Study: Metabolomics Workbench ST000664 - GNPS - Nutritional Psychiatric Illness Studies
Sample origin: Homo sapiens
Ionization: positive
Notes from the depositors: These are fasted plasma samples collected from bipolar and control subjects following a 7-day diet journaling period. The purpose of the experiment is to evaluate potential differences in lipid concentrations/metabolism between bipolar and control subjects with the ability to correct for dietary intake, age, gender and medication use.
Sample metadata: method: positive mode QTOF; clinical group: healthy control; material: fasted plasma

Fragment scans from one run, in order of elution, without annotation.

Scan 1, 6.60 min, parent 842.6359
Product m/z | RA
--- | ---
784.5819 | 1.00
842.6360 | 0.13
184.0740 | 0.12

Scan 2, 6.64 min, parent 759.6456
Product m/z | RA
--- | ---
184.0741 | 1.00
185.0773 | 0.39
757.1335 | 0.11
125.0009 | 0.05
86.0984 | 0.02
497.3434 | 0.02

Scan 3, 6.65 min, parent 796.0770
Product m/z | RA
--- | ---
184.0741 | 1.00
784.5826 | 0.67
785.5857 | 0.63
796.0729 | 0.12
623.5017 | 0.11
766.5714 | 0.10
748.5002 | 0.09
747.4949 | 0.09
624.5054 | 0.06
786.5853 | 0.04
185.0765 | 0.03
747.4698 | 0.02
125.0003 | 0.02
782.5559 | 0.02

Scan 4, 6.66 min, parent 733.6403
Product m/z | RA
--- | ---
184.0740 | 1.00
185.0769 | 0.33
186.0780 | 0.14
715.6007 | 0.05
731.2592 | 0.03
124.9998 | 0.02

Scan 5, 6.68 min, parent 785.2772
Product m/z | RA
--- | ---
184.0735 | 1.00
185.0766 | 0.32
783.0633 | 0.11
125.0005 | 0.06
86.0981 | 0.03

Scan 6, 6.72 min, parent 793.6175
Product m/z | RA
--- | ---
184.0738 | 1.00
784.5828 | 0.81
785.5872 | 0.72
735.5720 | 0.62
185.0770 | 0.15
652.5369 | 0.07
758.5696 | 0.06
734.5723 | 0.05
759.5703 | 0.05
791.0413 | 0.02
786.5864 | 0.02
780.5516 | 0.02
124.9997 | 0.02

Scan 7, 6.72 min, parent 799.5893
Product m/z | RA
--- | ---
799.5945 | 1.00
184.0740 | 0.19
784.5865 | 0.11
796.5865 | 0.09
797.5871 | 0.09
785.5875 | 0.08
772.5864 | 0.05
773.5878 | 0.05
185.0774 | 0.04
186.0781 | 0.03
792.5841 | 0.01
788.5527 | 0.01
758.5693 | 0.01
797.0176 | 0.01
766.5815 | 0.01
791.5824 | 0.01

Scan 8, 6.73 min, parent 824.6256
Product m/z | RA
--- | ---
766.5731 | 1.00
824.6137 | 0.41
184.0735 | 0.16

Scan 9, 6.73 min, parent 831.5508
Product m/z | RA
--- | ---
773.5867 | 1.00
184.0735 | 0.11
772.5804 | 0.08
772.4945 | 0.05
648.5043 | 0.04

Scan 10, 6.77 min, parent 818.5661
Product m/z | RA
--- | ---
184.0740 | 1.00
760.5811 | 0.79
815.9737 | 0.04
759.5692 | 0.04
635.5001 | 0.03
810.5967 | 0.03
759.4930 | 0.03

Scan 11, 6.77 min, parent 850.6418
Product m/z | RA
--- | ---
792.5878 | 1.00
850.6360 | 0.21
184.0735 | 0.12

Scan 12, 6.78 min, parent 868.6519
Product m/z | RA
--- | ---
810.5990 | 1.00
868.6503 | 0.17
184.0737 | 0.10

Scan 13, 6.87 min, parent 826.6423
Product m/z | RA
--- | ---
768.5864 | 1.00
826.6373 | 0.19
184.0730 | 0.13

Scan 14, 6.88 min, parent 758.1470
Product m/z | RA
--- | ---
184.0735 | 1.00
185.0767 | 0.02
125.0002 | 0.02

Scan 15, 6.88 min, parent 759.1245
Product m/z | RA
--- | ---
184.0733 | 1.00
185.0759 | 0.09
124.9994 | 0.03

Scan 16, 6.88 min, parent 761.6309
Product m/z | RA
--- | ---
184.0729 | 1.00
185.0757 | 0.39
759.1436 | 0.21
125.0004 | 0.10
184.9628 | 0.07
497.3413 | 0.05
86.0981 | 0.04
496.3375 | 0.03
184.8499 | 0.03
578.5219 | 0.03
505.3457 | 0.02

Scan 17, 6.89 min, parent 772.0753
Product m/z | RA
--- | ---
184.0737 | 1.00
760.5812 | 0.92
761.5847 | 0.82
772.0717 | 0.19
723.4894 | 0.11
724.4925 | 0.11
599.5017 | 0.10
600.5029 | 0.08
185.0762 | 0.06
766.5624 | 0.05
762.5847 | 0.04
577.5152 | 0.03
760.4879 | 0.03
146.9833 | 0.02
578.5255 | 0.02
763.5873 | 0.02
125.0007 | 0.02
186.0775 | 0.02
764.5783 | 0.02

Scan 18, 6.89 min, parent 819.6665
Product m/z | RA
--- | ---
761.5853 | 1.00
184.0737 | 0.16
760.5811 | 0.09
185.0762 | 0.02

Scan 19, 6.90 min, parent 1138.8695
Product m/z | RA
--- | ---
760.5809 | 1.00
782.5678 | 0.22
761.5906 | 0.22
184.0748 | 0.13
756.5652 | 0.11
757.6292 | 0.10
762.5759 | 0.09
734.5488 | 0.07
758.5781 | 0.07
1138.8710 | 0.06
783.5673 | 0.04
756.5394 | 0.04
811.6148 | 0.03
748.5884 | 0.03
782.6096 | 0.03

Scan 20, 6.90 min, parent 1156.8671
Product m/z | RA
--- | ---
760.5824 | 1.00
761.5891 | 0.19
758.5639 | 0.12
759.5744 | 0.08
184.0747 | 0.06
1156.8638 | 0.04
794.5952 | 0.03
757.6204 | 0.03
770.6179 | 0.03
769.6016 | 0.02
758.6049 | 0.02
792.5919 | 0.02
782.5644 | 0.02
762.5851 | 0.02

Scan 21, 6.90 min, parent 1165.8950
Product m/z | RA
--- | ---
760.5792 | 1.00
761.5870 | 0.52
810.5992 | 0.42
811.6015 | 0.22
184.0731 | 0.11
782.5683 | 0.08
768.5795 | 0.08
784.5898 | 0.06
762.6028 | 0.06
810.6329 | 0.06
794.6042 | 0.06
769.5865 | 0.05
735.5806 | 0.04
786.6076 | 0.04
808.5906 | 0.04
784.5355 | 0.03
835.6044 | 0.03
787.5858 | 0.02
787.6240 | 0.02
836.6042 | 0.02

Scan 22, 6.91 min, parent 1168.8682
Product m/z | RA
--- | ---
760.5839 | 1.00
782.5636 | 0.56
761.5838 | 0.43
1168.8571 | 0.33
783.5681 | 0.27
784.5825 | 0.25
816.5859 | 0.18
184.0729 | 0.14
794.5914 | 0.12
783.6306 | 0.12
817.5906 | 0.11
795.6008 | 0.11
794.6213 | 0.07
758.5643 | 0.07
781.5828 | 0.06
742.5657 | 0.05
780.6034 | 0.05
762.6086 | 0.05
723.4750 | 0.05
795.6298 | 0.04
834.5822 | 0.04
785.5946 | 0.04
734.5538 | 0.04
762.5667 | 0.03
744.5856 | 0.03
757.4981 | 0.03
786.5699 | 0.03
811.6047 | 0.03
810.6061 | 0.03
835.5911 | 0.03
745.5718 | 0.02
744.6145 | 0.02
818.6086 | 0.02
743.5684 | 0.02
808.6060 | 0.02
799.6004 | 0.02

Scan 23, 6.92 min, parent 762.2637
Product m/z | RA
--- | ---
184.0738 | 1.00
185.0769 | 0.35
186.0782 | 0.12
125.0004 | 0.04
760.1437 | 0.04
86.0978 | 0.02

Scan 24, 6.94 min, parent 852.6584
Product m/z | RA
--- | ---
794.6029 | 1.00
852.6494 | 0.15
184.0734 | 0.12

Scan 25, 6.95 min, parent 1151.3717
Product m/z | RA
--- | ---
760.5791 | 1.00
782.5659 | 0.88
1151.3555 | 0.32
761.5873 | 0.19
783.5678 | 0.12
184.0743 | 0.08
748.5679 | 0.07
723.4963 | 0.04
758.5833 | 0.03
786.5849 | 0.03
762.5618 | 0.02
787.5877 | 0.02
768.5950 | 0.02

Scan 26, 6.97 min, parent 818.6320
Product m/z | RA
--- | ---
760.5834 | 1.00
184.0748 | 0.18
810.5968 | 0.09

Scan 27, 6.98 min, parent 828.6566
Product m/z | RA
--- | ---
770.5998 | 1.00
184.0740 | 0.46
811.5966 | 0.08
810.6024 | 0.05
812.5952 | 0.03
812.6202 | 0.02

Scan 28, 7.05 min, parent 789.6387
Product m/z | RA
--- | ---
184.0741 | 1.00
185.0770 | 0.47
186.0781 | 0.32
787.0759 | 0.07
187.0811 | 0.04
125.0001 | 0.03
786.6011 | 0.02
787.5989 | 0.02

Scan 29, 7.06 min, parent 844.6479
Product m/z | RA
--- | ---
786.5984 | 1.00
844.6512 | 0.15
184.0741 | 0.12

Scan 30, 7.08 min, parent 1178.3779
Product m/z | RA
--- | ---
786.6002 | 1.00
810.5967 | 0.55
760.5841 | 0.49
1178.3751 | 0.41
787.6006 | 0.38
808.5816 | 0.27
809.5796 | 0.23
783.5781 | 0.16
184.0730 | 0.15
782.5648 | 0.15
761.5867 | 0.12
784.5754 | 0.11
811.5972 | 0.07
788.5982 | 0.06
748.5781 | 0.03
759.5737 | 0.03
788.6270 | 0.02
775.6174 | 0.02
774.5826 | 0.02
762.5811 | 0.02

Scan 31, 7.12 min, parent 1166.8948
Product m/z | RA
--- | ---
786.5983 | 1.00
787.6023 | 0.56
760.5828 | 0.48
761.5861 | 0.23
184.0732 | 0.10
788.6046 | 0.04
808.5798 | 0.03

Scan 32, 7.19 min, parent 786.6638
Product m/z | RA
--- | ---
184.0743 | 1.00
784.0762 | 0.24
125.0013 | 0.09
524.3703 | 0.08
184.9642 | 0.07
86.0990 | 0.04
603.5329 | 0.03
502.3290 | 0.03
185.1696 | 0.03
184.8510 | 0.03
506.3582 | 0.02
185.0705 | 0.02

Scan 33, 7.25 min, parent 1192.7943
Product m/z | RA
--- | ---
1192.7924 | 1.00
259.1691 | 0.21
786.5967 | 0.13
1119.7053 | 0.12
1063.6429 | 0.12
812.6104 | 0.10
1007.5804 | 0.09
1175.7618 | 0.07
787.6000 | 0.06
813.6174 | 0.04
534.5219 | 0.04
897.5807 | 0.02
552.5339 | 0.02
1101.6985 | 0.02
535.5281 | 0.02
1045.6255 | 0.02
951.5145 | 0.01
184.0732 | 0.01
899.5911 | 0.01
843.5439 | 0.01
989.5753 | 0.01
760.5726 | 0.01
788.6113 | 0.01
808.5671 | 0.01
841.5110 | 0.01
811.5880 | 0.01
203.1064 | 0.01
785.4577 | 0.01
895.4785 | 0.01

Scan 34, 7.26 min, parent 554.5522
Product m/z | RA
--- | ---
536.5306 | 1.00
265.2724 | 0.39
264.2683 | 0.22
266.2758 | 0.19
518.5187 | 0.09
283.2839 | 0.05
284.2848 | 0.03
253.2711 | 0.03
282.2810 | 0.03
534.5228 | 0.03
506.5177 | 0.03
252.2694 | 0.02

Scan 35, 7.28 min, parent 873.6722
Product m/z | RA
--- | ---
815.6206 | 1.00
814.6185 | 0.14
184.0743 | 0.14
786.6006 | 0.04
185.0771 | 0.03

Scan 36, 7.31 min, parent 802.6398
Product m/z | RA
--- | ---
744.5850 | 1.00
184.0743 | 0.28
385.2717 | 0.08
418.3058 | 0.04
185.0775 | 0.03
661.5569 | 0.03
742.5641 | 0.02

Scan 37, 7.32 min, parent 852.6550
Product m/z | RA
--- | ---
794.6020 | 1.00
852.6526 | 0.20
184.0738 | 0.10

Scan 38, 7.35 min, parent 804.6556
Product m/z | RA
--- | ---
746.6024 | 1.00
804.6497 | 0.28
184.0735 | 0.15

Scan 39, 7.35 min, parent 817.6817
Product m/z | RA
--- | ---
759.6340 | 1.00
817.6785 | 0.52
184.0737 | 0.33
759.5577 | 0.06
758.5115 | 0.03

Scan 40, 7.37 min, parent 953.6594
Product m/z | RA
--- | ---
759.6326 | 1.00
953.6666 | 0.23
184.0735 | 0.13
